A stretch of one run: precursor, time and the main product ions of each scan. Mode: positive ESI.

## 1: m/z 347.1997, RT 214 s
[171.147,100%]
[199.145,63%]
[217.131,28%]
[150.054,17%]
[279.168,13%]
[172.157,12%]
[167.123,12%]
[336.180,11%]
[199.103,11%]
[221.123,11%]
[200.141,10%]
[336.156,10%]
[337.166,9%]
[171.110,9%]
[238.125,9%]
[337.144,9%]
[127.063,8%]
[195.111,8%]
[228.063,8%]
[188.069,7%]
[334.170,7%]
[217.089,7%]
[268.111,7%]
[219.095,7%]
[116.012,6%]
[285.122,6%]
[235.102,5%]
[347.203,5%]

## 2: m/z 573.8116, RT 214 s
[171.147,100%]
[199.139,79%]
[474.740,45%]
[197.127,30%]
[227.104,28%]
[393.179,27%]
[102.057,26%]
[296.189,26%]
[215.134,23%]
[573.815,23%]
[480.242,23%]
[524.329,23%]
[475.249,21%]
[171.009,19%]
[508.248,19%]
[377.140,18%]
[199.112,18%]
[202.149,18%]
[195.115,17%]
[527.232,17%]
[283.142,17%]
[299.052,16%]
[458.227,16%]
[382.182,16%]
[411.217,16%]
[427.275,16%]
[116.069,15%]
[246.017,15%]

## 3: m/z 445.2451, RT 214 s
[263.137,100%]
[235.141,76%]
[229.153,36%]
[383.233,31%]
[286.178,22%]
[384.228,19%]
[136.081,15%]
[245.126,15%]
[399.201,14%]
[217.132,14%]
[383.194,12%]
[271.144,11%]
[182.078,11%]
[390.133,10%]
[371.202,10%]
[400.211,10%]
[173.134,10%]
[333.072,9%]
[236.145,8%]
[246.133,8%]
[443.266,7%]
[201.123,7%]
[169.013,7%]
[224.174,6%]
[441.303,6%]
[231.915,6%]
[399.153,6%]
[193.079,6%]

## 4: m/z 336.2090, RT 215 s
[132.100,100%]
[120.080,71%]
[171.148,65%]
[199.143,57%]
[86.094,39%]
[195.111,38%]
[314.181,38%]
[279.173,28%]
[245.130,21%]
[296.194,19%]
[167.118,16%]
[172.148,11%]
[279.010,11%]
[121.084,10%]
[266.184,9%]
[280.163,9%]
[197.133,8%]
[200.143,8%]
[280.185,8%]
[295.129,8%]
[297.190,8%]
[218.137,7%]
[212.136,7%]
[294.183,7%]
[133.087,7%]
[194.127,7%]
[315.195,6%]
[87.101,6%]

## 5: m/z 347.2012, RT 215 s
[171.149,100%]
[199.142,47%]
[172.150,15%]
[235.106,14%]
[217.135,10%]
[252.091,10%]
[275.071,9%]
[221.125,9%]
[285.114,9%]
[188.072,8%]
[200.146,8%]
[285.197,8%]
[282.152,7%]
[171.081,7%]
[227.027,5%]
[234.076,5%]
[308.919,5%]
[224.009,4%]

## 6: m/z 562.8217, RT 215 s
[344.180,100%]
[199.141,34%]
[245.125,32%]
[227.103,28%]
[455.276,19%]
[228.094,16%]
[171.151,16%]
[326.172,15%]
[395.262,14%]
[172.153,14%]
[278.144,13%]
[427.265,13%]
[315.172,12%]
[120.077,12%]
[230.113,12%]
[342.194,11%]
[234.160,11%]
[274.159,11%]
[213.076,11%]
[428.276,10%]
[464.204,10%]
[119.090,10%]
[375.224,10%]
[459.273,10%]
[289.147,10%]
[359.179,10%]
[412.233,10%]
[486.244,9%]

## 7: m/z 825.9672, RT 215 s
[825.971,100%]
[581.930,19%]
[693.960,14%]
[337.891,11%]
[286.105,10%]
[561.803,10%]
[166.085,9%]
[212.102,9%]
[562.214,9%]
[157.095,9%]
[217.077,9%]
[245.893,9%]
[275.913,8%]
[440.243,8%]
[228.130,8%]
[275.096,8%]
[463.129,8%]
[695.929,8%]
[451.204,8%]
[395.115,8%]
[582.958,8%]
[297.195,8%]
[465.273,8%]
[286.073,7%]
[388.183,7%]
[550.265,7%]
[710.136,7%]
[243.134,7%]

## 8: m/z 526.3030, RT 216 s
[526.298,100%]
[215.140,35%]
[312.166,28%]
[395.227,24%]
[171.094,24%]
[313.662,21%]
[284.175,20%]
[229.155,19%]
[313.174,19%]
[413.219,16%]
[376.126,16%]
[349.212,12%]
[230.077,11%]
[181.103,11%]
[210.066,11%]
[227.138,11%]
[216.152,11%]
[332.222,11%]
[228.167,10%]
[285.188,10%]
[295.145,10%]
[239.058,10%]
[171.073,10%]
[350.753,10%]
[396.234,10%]
[213.115,10%]
[227.162,9%]
[188.003,9%]

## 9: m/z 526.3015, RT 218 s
[526.306,100%]
[312.174,38%]
[395.230,30%]
[230.142,17%]
[381.096,17%]
[313.166,15%]
[365.230,15%]
[171.091,14%]
[247.156,12%]
[181.093,11%]
[261.192,10%]
[284.157,10%]
[160.095,10%]
[183.085,10%]
[230.105,10%]
[410.231,9%]
[158.090,9%]
[232.081,8%]
[256.183,8%]
[269.159,8%]
[210.129,8%]
[396.232,8%]
[437.166,8%]
[509.186,8%]
[329.143,8%]
[443.269,8%]
[237.052,7%]
[423.052,7%]

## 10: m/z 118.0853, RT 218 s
[118.085,100%]
[118.117,16%]
[118.227,5%]

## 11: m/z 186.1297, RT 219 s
[186.126,100%]
[163.112,65%]
[183.131,37%]
[179.976,31%]
[97.102,26%]
[101.058,21%]
[181.121,14%]
[181.961,13%]
[181.924,12%]

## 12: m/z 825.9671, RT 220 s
[825.965,100%]
[245.899,12%]
[331.973,11%]
[581.943,11%]
[243.896,10%]
[266.891,9%]
[474.263,9%]
[250.912,8%]
[274.091,8%]
[593.207,8%]
[758.951,8%]
[355.908,8%]
[335.888,8%]
[468.258,8%]
[582.949,8%]
[648.307,7%]
[670.692,7%]
[315.908,7%]
[467.921,7%]
[575.336,7%]
[668.656,7%]
[555.864,7%]
[472.194,6%]
[735.126,6%]
[326.168,6%]
[469.794,6%]
[328.226,6%]
[355.108,6%]

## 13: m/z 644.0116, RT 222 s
[644.016,100%]
[155.079,22%]
[264.146,18%]
[382.148,17%]
[243.037,13%]
[186.077,11%]
[227.092,11%]
[248.123,11%]
[307.066,11%]
[206.127,11%]
[247.139,11%]
[641.000,10%]
[564.954,10%]
[473.276,9%]
[585.184,9%]
[642.341,9%]
[229.161,9%]
[251.072,9%]
[411.191,8%]
[350.197,7%]
[529.360,7%]
[244.126,7%]
[248.993,5%]
[512.262,5%]
[545.127,5%]
[583.342,5%]
[636.412,4%]

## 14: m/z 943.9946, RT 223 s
[943.989,100%]
[887.256,8%]
[323.962,8%]
[281.046,7%]
[204.079,7%]
[666.315,7%]
[253.091,6%]
[316.969,6%]
[810.808,6%]
[716.375,6%]
[453.249,5%]
[471.138,5%]
[482.219,5%]
[490.207,5%]
[789.968,5%]
[247.114,5%]
[395.223,5%]
[930.471,5%]
[636.668,5%]
[226.058,5%]
[491.141,5%]
[906.540,5%]
[250.904,4%]
[581.271,4%]
[637.971,4%]
[713.336,4%]
[352.134,4%]
[851.472,4%]

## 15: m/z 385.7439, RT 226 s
[132.102,100%]
[342.179,84%]
[120.074,68%]
[86.094,67%]
[171.144,62%]
[298.207,49%]
[199.135,41%]
[294.192,35%]
[134.102,34%]
[369.136,27%]
[279.147,25%]
[344.189,23%]
[121.078,22%]
[288.078,22%]
[175.089,20%]
[197.128,20%]
[182.054,19%]
[260.163,19%]
[376.207,19%]
[338.179,16%]
[324.182,16%]
[295.187,14%]
[328.257,14%]
[228.097,14%]
[217.124,13%]
[299.900,9%]
[327.993,8%]
[383.234,7%]

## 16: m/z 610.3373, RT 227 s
[230.110,100%]
[473.275,50%]
[610.333,40%]
[495.250,33%]
[331.163,27%]
[231.113,27%]
[325.149,21%]
[202.110,21%]
[245.122,21%]
[580.306,20%]
[496.272,20%]
[347.202,18%]
[119.078,17%]
[195.068,16%]
[446.265,16%]
[244.134,14%]
[398.197,14%]
[279.157,14%]
[252.093,13%]
[474.272,12%]
[313.156,12%]
[223.149,12%]
[500.278,11%]
[298.179,11%]
[311.142,11%]
[235.141,10%]
[559.241,10%]
[368.266,10%]

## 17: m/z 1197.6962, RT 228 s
[473.270,100%]
[1197.692,57%]
[725.434,36%]
[474.277,29%]
[230.117,21%]
[298.175,21%]
[376.217,20%]
[823.488,17%]
[279.167,14%]
[572.324,14%]
[245.124,14%]
[296.187,12%]
[785.858,12%]
[164.934,11%]
[573.321,11%]
[1022.506,11%]
[314.147,11%]
[411.165,11%]
[804.372,11%]
[626.347,10%]
[397.243,10%]
[247.120,10%]
[608.336,10%]
[360.186,10%]
[1118.582,9%]
[583.321,9%]
[331.155,9%]
[282.120,9%]

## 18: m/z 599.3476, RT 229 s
[473.276,100%]
[474.282,37%]
[230.114,22%]
[572.345,13%]
[376.219,12%]
[245.128,7%]
[296.195,7%]
[331.167,7%]
[217.131,6%]
[197.130,6%]
[195.077,6%]
[475.286,6%]
[360.187,5%]
[573.337,5%]
[377.227,5%]
[279.166,5%]
[496.301,5%]
[297.199,4%]
[169.129,4%]
[430.243,4%]
[527.277,4%]
[298.161,4%]
[261.156,3%]
[231.119,3%]
[212.101,3%]
[280.173,3%]
[311.171,3%]
[244.122,3%]

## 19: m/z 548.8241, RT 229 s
[473.279,100%]
[474.273,40%]
[525.298,15%]
[360.188,12%]
[376.222,12%]
[132.100,11%]
[185.098,10%]
[408.219,10%]
[169.134,10%]
[395.261,9%]
[409.216,9%]
[280.173,9%]
[197.131,8%]
[214.110,8%]
[321.928,8%]
[279.166,8%]
[381.212,8%]
[475.279,8%]
[245.129,8%]
[367.259,7%]
[473.224,7%]
[296.197,7%]
[217.136,7%]
[358.210,7%]
[86.094,6%]
[201.137,6%]
[461.291,6%]
[131.969,6%]

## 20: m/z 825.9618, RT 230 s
[825.970,100%]
[360.199,29%]
[693.922,25%]
[308.077,17%]
[351.135,15%]
[718.896,15%]
[666.344,14%]
[245.128,14%]
[400.893,14%]
[355.905,13%]
[468.323,12%]
[411.132,12%]
[183.149,12%]
[647.255,12%]
[201.145,11%]
[429.928,11%]
[508.220,11%]
[274.091,11%]
[405.238,11%]
[450.928,11%]
[649.907,11%]
[822.000,11%]
[201.125,11%]
[481.296,10%]
[522.094,10%]
[715.382,10%]
[307.975,10%]
[477.745,10%]

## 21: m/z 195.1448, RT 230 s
[195.146,100%]
[180.126,23%]
[125.104,20%]
[170.942,18%]
[135.045,5%]

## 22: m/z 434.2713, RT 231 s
[395.265,100%]
[132.103,64%]
[120.078,51%]
[86.098,47%]
[197.132,47%]
[132.091,47%]
[410.220,31%]
[393.215,30%]
[396.268,29%]
[215.131,28%]
[393.245,28%]
[298.203,27%]
[202.122,26%]
[247.163,25%]
[283.047,25%]
[188.069,24%]
[276.136,24%]
[169.131,23%]
[279.183,23%]
[296.205,21%]
[322.932,20%]
[325.202,20%]
[229.151,20%]
[365.269,20%]
[223.193,18%]
[399.225,18%]
[133.103,17%]
[167.113,17%]

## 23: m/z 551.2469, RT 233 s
[551.247,100%]
[251.136,21%]
[305.100,19%]
[533.233,15%]
[420.150,14%]
[527.495,13%]
[183.100,12%]
[123.044,11%]
[133.975,10%]
[200.128,10%]
[341.105,10%]
[473.278,10%]
[239.935,9%]
[490.262,9%]
[373.251,9%]
[115.960,8%]
[392.164,8%]
[434.229,8%]
[133.960,8%]
[200.145,7%]
[337.204,7%]
[474.261,7%]
[175.045,7%]
[228.138,7%]
[293.092,7%]
[230.125,7%]
[526.963,7%]
[255.107,7%]

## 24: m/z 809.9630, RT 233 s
[360.190,100%]
[263.134,20%]
[361.193,19%]
[459.266,7%]
[638.357,7%]
[308.198,5%]
[423.224,4%]
[182.134,4%]
[228.138,4%]
[200.136,4%]
[187.140,4%]
[360.124,4%]
[195.117,4%]
[264.140,4%]
[737.429,4%]
[278.002,3%]
[381.245,3%]
[555.312,3%]
[295.125,3%]
[310.207,3%]
[506.248,3%]
[395.252,3%]
[391.193,3%]
[399.142,3%]
[363.201,3%]
[680.384,3%]
[640.356,3%]
[659.323,3%]

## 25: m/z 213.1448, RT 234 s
[213.143,100%]
[149.934,12%]
[119.955,10%]

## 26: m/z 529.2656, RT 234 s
[255.108,100%]
[380.155,77%]
[283.101,49%]
[245.125,48%]
[229.160,42%]
[256.115,37%]
[143.068,37%]
[147.072,37%]
[193.049,36%]
[184.157,34%]
[227.123,32%]
[155.068,30%]
[257.117,28%]
[319.040,28%]
[101.073,26%]
[129.100,26%]
[391.158,26%]
[166.084,24%]
[424.240,24%]
[283.075,22%]
[284.099,21%]
[403.194,20%]
[193.026,19%]
[383.160,19%]
[319.940,17%]
[222.960,17%]
[509.061,17%]
[412.856,11%]

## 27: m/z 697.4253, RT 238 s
[473.278,100%]
[697.425,44%]
[245.125,36%]
[474.277,27%]
[376.229,16%]
[342.176,12%]
[279.166,9%]
[455.270,9%]
[225.156,9%]
[280.167,8%]
[195.110,8%]
[376.199,8%]
[583.318,8%]
[326.182,7%]
[360.186,7%]
[405.701,6%]
[213.120,6%]
[268.193,6%]
[284.166,6%]
[484.210,6%]
[229.140,6%]
[247.107,5%]
[537.250,5%]
[428.224,5%]
[275.029,5%]
[655.368,5%]
[217.132,5%]
[602.255,5%]

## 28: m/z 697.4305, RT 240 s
[473.275,100%]
[697.424,40%]
[474.285,33%]
[217.138,27%]
[279.174,17%]
[376.227,16%]
[360.191,13%]
[245.122,11%]
[376.174,11%]
[98.063,11%]
[342.178,10%]
[523.849,10%]
[478.836,9%]
[245.104,9%]
[181.101,8%]
[218.138,8%]
[155.073,8%]
[598.319,8%]
[197.151,8%]
[381.201,8%]
[263.138,7%]
[195.107,7%]
[621.344,7%]
[586.324,7%]
[455.272,7%]
[189.122,7%]
[475.285,6%]
[237.069,6%]

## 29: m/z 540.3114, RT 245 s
[473.276,100%]
[508.272,62%]
[169.131,37%]
[409.205,35%]
[342.176,31%]
[395.268,29%]
[474.282,26%]
[279.168,23%]
[197.129,22%]
[310.138,22%]
[132.101,19%]
[492.317,17%]
[195.109,15%]
[217.135,13%]
[480.290,13%]
[296.199,13%]
[509.279,13%]
[410.204,13%]
[381.215,10%]
[120.082,9%]
[343.183,9%]
[245.123,9%]
[280.172,9%]
[367.269,9%]
[294.181,8%]
[441.245,8%]
[382.219,8%]
[474.224,8%]

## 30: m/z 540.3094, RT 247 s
[473.278,100%]
[296.197,62%]
[342.184,61%]
[508.271,58%]
[409.209,57%]
[197.127,38%]
[169.136,35%]
[381.225,32%]
[376.224,30%]
[132.097,30%]
[310.142,28%]
[133.102,26%]
[474.262,25%]
[280.172,23%]
[217.134,20%]
[410.218,19%]
[343.185,16%]
[509.286,14%]
[292.125,14%]
[498.486,14%]
[86.095,14%]
[245.123,13%]
[264.149,13%]
[198.126,12%]
[395.274,12%]
[211.143,12%]
[270.178,12%]
[310.109,12%]

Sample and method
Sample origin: Staphylococcus aureus
MS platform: maXis
Study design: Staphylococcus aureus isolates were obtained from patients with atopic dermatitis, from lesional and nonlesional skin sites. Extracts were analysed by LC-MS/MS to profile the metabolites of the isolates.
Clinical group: atopic dermatitis
Extract: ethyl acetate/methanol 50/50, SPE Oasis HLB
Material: bacterial isolate extract
Dataset: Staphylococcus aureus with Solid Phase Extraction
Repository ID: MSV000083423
